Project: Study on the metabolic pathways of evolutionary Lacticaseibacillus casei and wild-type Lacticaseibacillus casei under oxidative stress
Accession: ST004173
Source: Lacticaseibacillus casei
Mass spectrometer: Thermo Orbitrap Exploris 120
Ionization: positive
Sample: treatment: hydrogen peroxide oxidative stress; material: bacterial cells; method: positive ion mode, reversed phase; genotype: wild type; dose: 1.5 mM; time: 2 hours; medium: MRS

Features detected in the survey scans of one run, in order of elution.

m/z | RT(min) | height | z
361.1718 | 2.15 | 2.3e6 | 1
110.0200 | 2.18 | 9.6e6 | -
111.0203 | 2.18 | 3.2e6 | -
113.9637 | 2.18 | 3.1e6 | -
98.5120 | 2.19 | 1.4e7 | -
237.0870 | 2.19 | 6.1e6 | -
141.9587 | 2.21 | 6.8e6 | -
99.5123 | 2.21 | 2.5e6 | -
290.1711 | 2.23 | 4.6e6 | 1
303.1664 | 2.23 | 2.5e6 | 1
249.6190 | 2.24 | 3.1e6 | 2
260.1606 | 2.24 | 2.5e6 | 1
98.5121 | 2.26 | 1.4e7 | -
113.9637 | 2.26 | 3.1e6 | -
389.2033 | 2.27 | 2.4e6 | -
246.1449 | 2.29 | 5.4e6 | 1
203.1391 | 2.29 | 2.2e6 | 1
141.9587 | 2.31 | 6.1e6 | -
334.1611 | 2.31 | 4.3e6 | 1
113.9637 | 2.32 | 3.2e6 | -
259.1527 | 2.32 | 2.5e6 | 2
286.1763 | 2.33 | 3.3e6 | 1
90.0085 | 2.33 | 2.9e6 | -
348.1767 | 2.34 | 4.7e6 | 1
480.2254 | 2.34 | 2.6e6 | 2
88.5092 | 2.36 | 2.5e6 | -
290.1712 | 2.37 | 2.8e6 | 1
390.1869 | 2.38 | 2.4e6 | 1
469.2408 | 2.39 | 2.1e6 | -
100.0757 | 2.40 | 1.5e7 | -
224.0918 | 2.40 | 3.3e6 | 1
373.2085 | 2.40 | 2.3e6 | 1
317.1822 | 2.44 | 1.4e7 | 1
141.9587 | 2.44 | 5.9e6 | -
288.1920 | 2.44 | 4.4e6 | 1
332.1818 | 2.44 | 3.9e6 | 1
219.1340 | 2.45 | 5.4e6 | 1
233.1497 | 2.45 | 2.4e6 | 1
162.1490 | 2.46 | 2.2e6 | 1
430.2299 | 2.46 | 3.6e6 | -
143.1180 | 2.47 | 4.7e6 | 1
100.0757 | 2.48 | 1.5e7 | -
334.1975 | 2.48 | 4.0e6 | 1
152.0707 | 2.48 | 2.3e6 | 1
295.1290 | 2.49 | 7.4e6 | 1
274.1762 | 2.51 | 3.1e6 | 1
445.2409 | 2.51 | 2.7e6 | 1
171.1129 | 2.51 | 2.1e6 | 1
320.1819 | 2.54 | 4.1e6 | 1
311.1240 | 2.54 | 4.1e6 | 1
246.1450 | 2.55 | 2.6e6 | -
303.1666 | 2.55 | 2.1e6 | 1
392.0969 | 2.57 | 2.0e6 | -
209.0922 | 2.58 | 4.8e6 | 1
318.1662 | 2.58 | 5.1e6 | 1
247.1290 | 2.60 | 9.5e6 | 1
261.1446 | 2.60 | 4.7e6 | 1
243.1340 | 2.60 | 2.3e6 | 1
215.1027 | 2.60 | 2.1e6 | 1
173.1285 | 2.63 | 2.3e6 | 2
98.5121 | 2.63 | 1.1e7 | -
394.6987 | 2.65 | 6.2e6 | 2
400.2194 | 2.68 | 8.2e6 | 1
162.1490 | 2.68 | 6.0e6 | 1
261.0905 | 2.70 | 2.4e6 | 1
613.2948 | 2.71 | 2.9e6 | 1
362.1926 | 2.72 | 4.9e6 | 1
346.1976 | 2.72 | 2.5e6 | 1
286.1764 | 2.72 | 2.3e6 | 1
290.1714 | 2.72 | 9.6e6 | 1
217.1048 | 2.72 | 5.7e6 | 1
220.1181 | 2.72 | 6.1e6 | 1
272.1788 | 2.73 | 2.3e6 | 2
509.2339 | 2.73 | 4.4e6 | 2
644.3086 | 2.74 | 2.6e6 | 1
276.1558 | 2.74 | 2.8e6 | 1
281.1069 | 2.74 | 2.3e6 | 1
304.1507 | 2.75 | 3.4e6 | 1
402.1983 | 2.75 | 2.0e6 | -
549.0032 | 2.75 | 3.2e6 | -
198.1182 | 2.75 | 2.0e6 | 2
237.6374 | 2.75 | 1.9e6 | 2
548.7525 | 2.76 | 3.1e6 | 2
293.6634 | 2.76 | 2.6e6 | 2
252.6427 | 2.77 | 2.8e6 | 2
317.1825 | 2.77 | 2.8e6 | 1
470.2365 | 2.77 | 2.4e6 | 2
432.2087 | 2.77 | 2.0e6 | 1
272.1607 | 2.77 | 5.2e6 | 1
445.5658 | 2.77 | 4.7e6 | 3
528.2785 | 2.77 | 3.0e6 | 1
355.1616 | 2.77 | 2.4e6 | 1
242.1865 | 2.78 | 1.5e7 | 1
201.1235 | 2.78 | 5.5e6 | 1
836.4388 | 2.78 | 2.3e6 | 1
235.1079 | 2.78 | 2.2e6 | 1
338.1694 | 2.78 | 1.1e7 | 2
880.3643 | 2.78 | 8.1e6 | 2
203.1392 | 2.78 | 4.0e6 | 1
513.7285 | 2.79 | 6.1e6 | 2
